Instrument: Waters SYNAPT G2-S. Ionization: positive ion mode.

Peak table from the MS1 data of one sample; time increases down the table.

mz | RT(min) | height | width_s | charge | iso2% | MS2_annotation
114.971 | 0.18 | 5.4e2 | 8 | - | - |
142.965 | 0.21 | 5.6e2 | 22 | - | - |
114.964 | 0.64 | 6.1e2 | 6 | - | - |
127.979 | 0.68 | 5.7e2 | 7 | - | - |
84.960 | 0.95 | 1.4e3 | 15 | - | - |
110.008 | 0.95 | 7.2e2 | 8 | - | - |
214.915 | 1.01 | 7.9e2 | 9 | - | - |
188.986 | 1.03 | 8.4e2 | 9 | - | - |
136.973 | 1.03 | 5.2e2 | 8 | - | - |
163.055 | 1.04 | 1.4e3 | 4 | - | - |
240.999 | 1.04 | 1.1e3 | 4 | - | - |
204.958 | 1.04 | 7.0e2 | 7 | - | - |
256.972 | 1.04 | 6.6e2 | 6 | - | - |
285.099 | 1.13 | 5.8e2 | 12 | - | - |
98.961 | 1.15 | 7.0e2 | 19 | - | - |
195.911 | 1.21 | 5.6e2 | 16 | - | - |
142.965 | 1.38 | 4.8e2 | 6 | - | - |
95.974 | 1.44 | 5.1e2 | 6 | - | - |
98.961 | 1.58 | 9.5e2 | 48 | - | - |
191.940 | 1.73 | 6.3e2 | 10 | - | - |
193.929 | 1.79 | 6.5e2 | 34 | - | - |
139.988 | 1.83 | 5.9e2 | 51 | - | - |
191.940 | 2.09 | 5.8e2 | 6 | - | - |
280.094 | 2.23 | 5.4e2 | 20 | - | - |
246.861 | 2.68 | 4.8e2 | 7 | - | - |
126.971 | 2.69 | 4.9e2 | 13 | - | - |
191.940 | 3.12 | 4.8e2 | 10 | - | - |
136.931 | 3.29 | 4.9e2 | 24 | - | - |
193.928 | 3.48 | 5.2e2 | 10 | - | - |
173.079 | 4.18 | 6.7e2 | 8 | - | - |
173.078 | 4.34 | 7.5e2 | 8 | - | - |
280.095 | 4.36 | 7.6e2 | 20 | - | - |
194.117 | 4.52 | 5.3e2 | 4 | - | - |
280.094 | 4.67 | 4.9e2 | 4 | - | - |
126.971 | 4.69 | 4.9e2 | 4 | - | - |
191.940 | 4.71 | 5.7e2 | 5 | - | - |
268.908 | 4.87 | 5.0e2 | 11 | - | - |
173.078 | 4.92 | 4.7e2 | 7 | - | - |
217.104 | 4.94 | 1.9e3 | 31 | - | - |
72.937 | 4.96 | 9.3e2 | 72 | - | - |
279.092 | 5.10 | 2.8e3 | 379 | - | - | C18H15OP [M+H]+
157.083 | 5.14 | 1.0e3 | 25 | - | - |
280.095 | 5.15 | 7.1e2 | 9 | - | - |
219.054 | 5.21 | 6.6e2 | 15 | - | - |
261.127 | 5.28 | 7.3e2 | 4 | - | - |
261.129 | 5.35 | 9.6e2 | 18 | - | - |
158.096 | 5.60 | 5.0e2 | 10 | - | - |
195.911 | 5.75 | 5.7e2 | 25 | - | - |
209.927 | 5.92 | 4.8e2 | 4 | - | - |
190.933 | 5.95 | 5.7e2 | 15 | - | - |
157.084 | 5.98 | 4.7e2 | 4 | - | - |
112.955 | 6.03 | 4.9e2 | 26 | - | - |
213.108 | 6.19 | 1.2e3 | 23 | - | - |
173.078 | 6.23 | 5.0e2 | 20 | - | - |
112.956 | 6.40 | 4.8e2 | 6 | - | - |
215.124 | 6.44 | 6.9e3 | 25 | - | - |
277.094 | 6.44 | 4.7e2 | 12 | - | - |
141.959 | 6.45 | 8.1e2 | 16 | - | - |
136.061 | 6.45 | 5.5e2 | 19 | - | - |
216.128 | 6.54 | 8.5e2 | 21 | - | - |
415.251 | 6.74 | 4.7e2 | 13 | - | - |
181.932 | 6.77 | 4.9e2 | 7 | - | - |
476.303 | 6.78 | 5.1e2 | 6 | - | - |
112.956 | 6.79 | 5.5e2 | 12 | - | - |
137.987 | 6.87 | 2.1e3 | 158 | - | - |
214.916 | 6.87 | 4.7e2 | 6 | - | - |
280.094 | 6.89 | 6.5e2 | 11 | - | - |
142.965 | 6.91 | 5.3e2 | 7 | - | - |
141.958 | 6.99 | 1.0e3 | 29 | - | - |
136.061 | 6.99 | 5.0e2 | 24 | - | - |
192.948 | 7.06 | 5.4e2 | 2 | - | - |
96.961 | 7.11 | 4.7e3 | 179 | - | - |
195.911 | 7.11 | 8.0e2 | 15 | - | - |
275.080 | 7.12 | 5.5e2 | 4 | - | - |
84.960 | 7.13 | 1.3e3 | 151 | - | - |
141.983 | 7.13 | 4.8e2 | 16 | - | - |
139.987 | 7.17 | 9.6e2 | 25 | - | - |
280.095 | 7.17 | 6.1e2 | 12 | - | - |
831.087 | 7.18 | 8.7e2 | 8 | - | - |
830.924 | 7.21 | 7.1e2 | 9 | - | - |
812.072 | 7.22 | 5.8e2 | 5 | - | - |
182.189 | 7.24 | 7.1e3 | 9 | 1 | - |
98.961 | 7.24 | 1.2e3 | 86 | - | - |
738.896 | 7.32 | 8.9e2 | 11 | - | - |
126.971 | 7.35 | 6.6e2 | 22 | - | - |
271.150 | 7.40 | 1.2e3 | 7 | - | - |
273.165 | 7.45 | 6.7e3 | 19 | - | - |
173.080 | 7.45 | 1.4e3 | 6 | - | - |
239.088 | 7.47 | 3.0e3 | 18 | - | - |
217.106 | 7.47 | 1.9e3 | 8 | - | - |
1100.115 | 7.54 | 5.3e3 | 20 | - | - |
840.439 | 7.54 | 5.2e3 | 21 | - | - |
1021.247 | 7.54 | 3.7e3 | 20 | 2 | - |
752.232 | 7.54 | 3.5e3 | 17 | - | - |
1191.706 | 7.54 | 2.9e3 | 10 | - | - |
893.969 | 7.58 | 1.6e4 | 14 | - | - |
893.842 | 7.58 | 1.6e4 | 17 | - | - |
841.500 | 7.58 | 1.6e4 | 14 | - | - |
841.441 | 7.58 | 1.5e4 | 17 | 1 | - |
794.805 | 7.58 | 1.5e4 | 12 | - | - |
893.906 | 7.58 | 1.5e4 | 19 | - | - |
841.558 | 7.58 | 1.4e4 | 17 | - | - |
841.381 | 7.58 | 1.4e4 | 19 | - | - |
894.094 | 7.58 | 1.3e4 | 22 | - | - |
953.500 | 7.58 | 1.2e4 | 17 | - | - |
893.779 | 7.58 | 1.2e4 | 14 | - | - |
841.264 | 7.58 | 1.2e4 | 14 | - | - |
1021.388 | 7.58 | 1.1e4 | 12 | - | - |
894.031 | 7.58 | 1.1e4 | 19 | - | - |
794.638 | 7.58 | 1.1e4 | 17 | - | - |
794.694 | 7.58 | 1.0e4 | 17 | - | - |
893.717 | 7.58 | 1.0e4 | 10 | 2 | - |
841.619 | 7.58 | 9.7e3 | 19 | - | - |
841.204 | 7.58 | 9.3e3 | 25 | - | - |
1021.535 | 7.58 | 9.0e3 | 17 | - | - |
1021.602 | 7.58 | 8.3e3 | 14 | - | - |
1100.038 | 7.58 | 7.8e3 | 14 | - | - |
752.870 | 7.58 | 7.3e3 | 17 | - | - |
1021.317 | 7.58 | 7.0e3 | 20 | - | - |
753.081 | 7.58 | 6.5e3 | 17 | - | - |
753.027 | 7.58 | 6.2e3 | 24 | - | - |
1100.269 | 7.58 | 6.1e3 | 10 | - | - |
893.659 | 7.58 | 6.0e3 | 17 | 2 | - |
793.749 | 7.58 | 5.8e3 | 32 | - | - |
752.767 | 7.58 | 5.7e3 | 23 | - | - |
794.523 | 7.58 | 5.6e3 | 27 | 3 | - |
1191.537 | 7.58 | 5.3e3 | 12 | - | - |
1099.806 | 7.58 | 5.2e3 | 10 | - | - |
894.278 | 7.58 | 5.2e3 | 25 | - | - |
953.765 | 7.58 | 5.1e3 | 19 | - | - |
841.144 | 7.58 | 5.0e3 | 17 | - | - |
793.861 | 7.58 | 4.8e3 | 32 | - | - |
752.815 | 7.58 | 4.6e3 | 27 | - | - |
793.580 | 7.58 | 4.0e3 | 23 | - | - |
1191.619 | 7.58 | 4.0e3 | 19 | - | - |
840.198 | 7.58 | 4.0e3 | 17 | - | - |
894.341 | 7.58 | 3.9e3 | 25 | - | - |
1021.820 | 7.58 | 3.6e3 | 23 | - | - |
752.075 | 7.58 | 3.5e3 | 17 | - | - |
953.166 | 7.58 | 3.3e3 | 10 | - | - |
1191.458 | 7.58 | 3.3e3 | 12 | - | - |
715.272 | 7.58 | 3.3e3 | 23 | - | - |
1191.874 | 7.58 | 3.0e3 | 12 | - | - |
892.781 | 7.58 | 3.0e3 | 12 | - | - |
840.618 | 7.58 | 3.0e3 | 10 | - | - |
1100.344 | 7.58 | 2.7e3 | 12 | - | - |
893.089 | 7.58 | 1.8e3 | 12 | - | - |
841.322 | 7.64 | 1.4e4 | 17 | - | - |
953.432 | 7.64 | 1.2e4 | 19 | - | - |
953.367 | 7.64 | 1.1e4 | 17 | 3 | - |
953.297 | 7.64 | 1.0e4 | 17 | 3 | - |
794.749 | 7.64 | 1.0e4 | 29 | - | - |
794.585 | 7.64 | 9.0e3 | 31 | 3 | - |
1021.677 | 7.64 | 8.9e3 | 12 | - | - |
841.736 | 7.64 | 8.5e3 | 10 | - | - |
1021.463 | 7.64 | 8.4e3 | 17 | - | - |
752.920 | 7.64 | 8.2e3 | 17 | - | - |
953.232 | 7.64 | 7.7e3 | 17 | 3 | - |
1099.958 | 7.64 | 7.1e3 | 17 | - | - |
1099.881 | 7.64 | 6.9e3 | 14 | - | - |
752.972 | 7.64 | 6.3e3 | 10 | - | - |
841.675 | 7.64 | 6.2e3 | 40 | - | - |
793.695 | 7.64 | 4.7e3 | 23 | - | - |
751.972 | 7.64 | 4.7e3 | 17 | - | - |
953.834 | 7.64 | 4.0e3 | 20 | - | - |
840.501 | 7.64 | 3.6e3 | 14 | - | - |
840.554 | 7.64 | 3.6e3 | 12 | - | - |
715.528 | 7.64 | 3.6e3 | 17 | - | - |
1021.172 | 7.64 | 3.6e3 | 12 | - | - |
795.687 | 7.64 | 2.1e3 | 12 | - | - |
793.638 | 7.67 | 5.5e3 | 22 | - | - |
752.024 | 7.67 | 4.9e3 | 25 | - | - |
840.379 | 7.67 | 4.4e3 | 17 | - | - |
1100.192 | 7.67 | 4.0e3 | 15 | - | - |
715.328 | 7.67 | 3.7e3 | 17 | - | - |
794.468 | 7.67 | 3.2e3 | 25 | - | - |
795.084 | 7.67 | 3.0e3 | 18 | - | - |
796.141 | 7.67 | 3.0e3 | 17 | - | - |
752.131 | 7.71 | 5.1e3 | 25 | - | - |
841.089 | 7.71 | 4.2e3 | 20 | - | - |
841.852 | 7.71 | 3.4e3 | 17 | - | - |
1099.730 | 7.71 | 3.2e3 | 19 | - | - |
841.799 | 7.71 | 2.6e3 | 17 | - | - |
794.974 | 7.75 | 5.3e3 | 29 | - | - |
892.903 | 7.75 | 4.4e3 | 20 | - | - |
714.423 | 7.75 | 4.0e3 | 23 | - | - |
894.404 | 7.75 | 2.2e3 | 20 | - | - |
840.323 | 7.78 | 5.7e3 | 28 | - | - |
1021.609 | 7.78 | 4.5e3 | 17 | - | - |
841.561 | 7.84 | 7.0e3 | 35 | - | - |
793.798 | 7.84 | 4.4e3 | 42 | - | - |
753.130 | 7.84 | 4.0e3 | 27 | - | - |
893.601 | 7.92 | 3.5e3 | 35 | - | - |
794.895 | 7.92 | 3.1e3 | 19 | - | - |
841.612 | 7.96 | 3.7e3 | 19 | - | - |
793.914 | 8.03 | 3.4e3 | 15 | - | - |
794.915 | 8.03 | 3.2e3 | 15 | - | - |
953.760 | 8.17 | 4.9e3 | 21 | - | - |
841.621 | 8.47 | 4.9e3 | 19 | - | - |
1021.533 | 8.47 | 4.7e3 | 23 | - | - |
